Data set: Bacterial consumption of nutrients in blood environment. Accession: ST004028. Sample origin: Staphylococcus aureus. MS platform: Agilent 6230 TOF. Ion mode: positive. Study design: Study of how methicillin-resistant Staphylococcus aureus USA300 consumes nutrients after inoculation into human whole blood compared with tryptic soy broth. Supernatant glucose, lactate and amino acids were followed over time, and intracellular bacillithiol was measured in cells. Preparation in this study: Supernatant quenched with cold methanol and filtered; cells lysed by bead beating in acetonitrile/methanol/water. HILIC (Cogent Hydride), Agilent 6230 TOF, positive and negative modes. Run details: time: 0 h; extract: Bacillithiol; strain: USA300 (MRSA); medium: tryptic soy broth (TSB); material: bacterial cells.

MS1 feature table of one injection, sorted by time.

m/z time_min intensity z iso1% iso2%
205.057 19.81 1.8e4 - - -
352.956 19.81 1.1e4 - - -
252.989 19.81 1.1e4 - - -
115.080 19.83 1.3e4 - - -
296.159 19.83 1.1e4 - - -
210.101 19.84 2.3e4 - - -
302.971 19.84 1.3e4 - - -
323.158 19.84 1.1e4 - - -
273.078 19.84 1.1e4 - - -
321.026 19.84 9.4e3 - - -
219.052 19.84 9.4e3 - - -
287.094 19.86 1.1e4 - - -
147.002 19.86 8.6e3 - - -
319.141 19.86 8.5e3 - - -
279.213 19.86 7.2e3 - - -
182.091 19.88 2.0e4 - - -
280.164 19.88 1.1e4 - - -
381.209 19.88 7.2e3 - - -
281.142 19.89 1.4e4 - - -
278.206 19.91 2.1e4 - - -
412.962 19.93 7.7e3 - - -
233.072 19.94 1.9e4 - - -
218.048 19.94 9.6e3 - - -
192.119 19.94 8.6e3 - - -
219.138 19.94 8.6e3 - - -
171.089 19.96 2.1e4 - - -
200.056 19.96 1.3e4 - - -
232.107 19.98 1.7e4 - - -
520.343 19.98 7.7e3 - - -
159.007 19.99 1.6e4 - - -
315.029 19.99 1.2e4 - - -
277.127 19.99 1.2e4 - - -
287.091 19.99 1.1e4 - - -
399.245 19.99 8.5e3 - - -
218.150 19.99 8.1e3 - - -
264.097 20.01 7.8e3 - - -
250.176 20.01 7.6e3 - - -
293.139 20.03 2.5e4 - - -
199.093 20.03 1.2e4 - - -
413.227 20.03 9.7e3 - - -
